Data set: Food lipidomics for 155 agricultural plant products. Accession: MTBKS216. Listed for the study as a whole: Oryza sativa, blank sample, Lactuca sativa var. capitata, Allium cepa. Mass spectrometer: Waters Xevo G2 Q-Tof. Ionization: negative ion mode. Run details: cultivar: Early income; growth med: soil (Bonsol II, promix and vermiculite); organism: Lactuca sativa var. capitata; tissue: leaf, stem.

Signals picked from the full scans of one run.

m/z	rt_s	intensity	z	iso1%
162.838	3	5.0e2	-	-
189.857	4	3.3e2	-	-
109.043	4	2.7e2	-	-
180.919	4	3.6e2	-	-
160.842	5	4.8e2	-	-
160.846	5	4.7e2	-	-
134.864	5	5.6e2	-	-
221.845	5	2.0e2	-	-
252.996	5	1.9e2	-	-
137.004	5	2.9e2	-	-
143.863	5	2.3e2	-	-
141.869	6	4.3e2	-	-
341.048	6	2.2e2	-	-
136.864	6	1.9e2	-	-
256.950	6	1.6e2	-	-
189.861	7	4.4e2	-	-
276.738	7	2.1e2	-	-
180.932	7	1.6e2	-	-
206.973	7	2.9e2	-	-
109.041	8	5.3e2	-	-
322.709	8	2.5e2	-	-
219.841	8	4.4e2	-	-
178.974	8	2.5e2	-	-
168.885	8	2.8e2	-	-
136.865	8	1.9e2	-	-
180.841	9	6.3e2	-	-
197.809	9	2.1e2	-	-
164.836	9	2.0e2	-	-
299.003	9	1.8e2	-	-
142.881	9	1.7e2	-	-
162.839	9	4.4e2	-	-
221.840	9	2.6e2	-	-
341.055	9	2.2e2	-	-
174.959	9	1.6e2	-	-
170.886	10	1.8e2	-	-
141.869	10	3.8e2	-	-
109.041	10	3.8e2	-	-
160.843	10	3.6e2	-	-
137.013	10	1.6e2	-	-
187.860	10	5.5e2	-	-
256.958	10	1.7e2	-	-
148.050	10	1.6e2	-	-
102.950	10	1.6e2	-	-
189.861	11	4.4e2	-	-
320.717	11	3.6e2	-	-
189.858	11	3.0e2	-	-
195.814	11	1.8e2	-	-
187.862	11	6.3e2	-	-
322.712	11	3.1e2	-	-
136.864	11	2.3e2	-	-
178.979	12	2.2e2	-	-
214.878	12	2.1e2	-	-
210.946	12	3.9e2	-	-
320.724	12	1.8e2	-	-
132.869	13	4.3e2	-	-
341.053	13	3.1e2	-	-
206.974	13	2.3e2	-	-
219.846	13	2.2e2	-	-
176.845	13	6.2e2	-	-
134.869	13	2.4e2	-	-
142.882	13	1.7e2	-	-
180.925	14	5.3e2	-	-
101.022	14	4.8e2	-	-
111.004	15	2.7e2	-	-
169.871	15	2.5e2	-	-
448.134	15	1.8e2	-	-
129.978	15	6.4e2	-	-
145.951	15	5.1e2	-	-
219.005	15	2.5e2	-	-
125.024	15	2.4e2	-	-
215.031	15	3.4e2	-	-
431.189	15	2.9e2	-	-
411.106	15	2.8e2	-	-
144.884	15	2.3e2	-	-
162.942	16	3.8e2	-	-
213.090	16	3.7e2	-	-
145.017	16	3.5e2	-	-
158.982	16	3.3e2	-	-
127.001	16	2.7e2	-	-
114.989	16	4.0e2	-	-
145.064	16	3.0e2	-	-
180.062	16	2.5e2	-	-
161.046	16	7.0e2	-	-
213.014	16	4.1e2	-	-
447.090	16	3.2e2	-	-
649.162	16	2.0e2	-	-
134.044	16	5.6e2	-	-
131.035	16	5.4e2	-	-
481.119	16	2.4e2	-	-
665.126	16	2.4e2	-	-
715.210	17	6.8e2	-	-
295.082	17	6.6e2	-	-
115.004	17	4.6e2	-	-
225.062	17	3.6e2	-	-
215.106	17	2.5e2	-	-
109.037	17	2.4e2	-	-
373.154	17	1.8e2	-	-
415.200	17	4.3e2	-	-
411.135	17	3.5e2	-	-
431.198	17	3.1e2	-	-
198.057	17	3.9e2	-	-
119.036	17	3.1e2	-	-
194.083	17	2.4e2	-	-
111.008	17	7.0e2	-	-
145.011	18	6.2e2	-	-
367.108	18	5.0e2	-	-
175.023	19	5.5e2	-	-
433.204	19	2.9e2	-	-
174.956	19	2.8e2	-	-
168.987	19	2.0e2	-	-
404.110	19	4.1e2	-	-
206.119	19	4.0e2	-	-
123.056	19	2.0e2	-	-
194.052	19	1.8e2	-	-
219.053	19	6.8e2	-	-
715.212	19	4.7e2	-	-
375.202	20	4.2e2	-	-
483.189	20	3.0e2	-	-
425.087	20	2.7e2	-	-
257.028	20	2.6e2	-	-
198.061	20	2.2e2	-	-
259.060	20	2.2e2	-	-
583.175	20	4.0e2	-	-
716.208	20	3.5e2	-	-
179.055	20	2.2e2	-	-
411.138	20	4.0e2	-	-
182.924	20	3.3e2	-	-
367.202	20	1.9e2	-	-
617.148	21	5.4e2	-	-
423.079	21	1.9e2	-	-
178.976	21	2.9e2	-	-
571.215	21	2.5e2	1	36
438.199	21	5.6e2	-	-
206.116	21	3.1e2	-	-
129.023	21	3.0e2	-	-
422.209	21	2.5e2	-	-
715.201	22	5.6e2	-	-
106.039	22	1.9e2	-	-
299.004	22	1.7e2	-	-
160.840	22	3.4e2	-	-
232.761	22	2.4e2	-	-
182.955	22	1.6e2	-	-
187.863	23	3.3e2	-	-
375.208	23	3.2e2	-	-
341.053	23	1.6e2	-	-
210.950	23	5.8e2	-	-
322.713	23	2.0e2	-	-
423.219	23	4.6e2	-	-
329.232	23	6.3e2	-	-
320.725	23	1.8e2	-	-
162.841	24	3.5e2	-	-
234.764	24	2.7e2	-	-
184.919	24	2.3e2	-	-
203.937	24	1.6e2	-	-
278.739	24	3.6e2	-	-
102.951	24	5.4e2	-	-
136.863	24	4.8e2	-	-
210.893	24	4.3e2	-	-
138.020	24	4.1e2	-	-
180.900	24	3.8e2	-	-
137.011	24	2.6e2	-	-
102.945	24	1.9e2	-	-
190.928	25	5.2e2	-	-
336.857	25	3.1e2	-	-
212.897	25	2.2e2	-	-
329.123	25	2.7e2	-	-
219.846	25	1.7e2	-	-
197.892	25	1.7e2	-	-
166.905	25	1.9e2	-	-
134.988	25	1.7e2	-	-
116.963	25	1.6e2	-	-
276.743	25	3.1e2	-	-
137.030	25	2.5e2	-	-
252.999	26	4.0e2	-	-
178.975	26	3.9e2	-	-
459.009	26	2.8e2	-	-
234.759	26	2.8e2	-	-
329.233	26	4.9e2	-	-
187.867	26	2.2e2	-	-
174.960	26	2.0e2	-	-
206.975	26	5.3e2	-	-
195.142	26	2.5e2	-	-
242.178	27	2.3e2	-	-
144.880	27	2.1e2	-	-
322.710	27	1.6e2	-	-
134.041	27	1.8e2	-	-
227.127	27	1.8e2	-	-
219.846	27	2.2e2	-	-
210.949	27	5.4e2	-	-
215.158	27	2.8e2	-	-
164.835	28	1.6e2	-	-
160.842	28	6.1e2	-	-
206.971	28	2.5e2	-	-
141.867	29	2.0e2	-	-
109.040	29	6.5e2	-	-
481.155	29	2.7e2	-	-
322.715	29	2.3e2	-	-
106.039	29	1.9e2	-	-
127.051	29	1.6e2	-	-
180.838	29	5.9e2	-	-
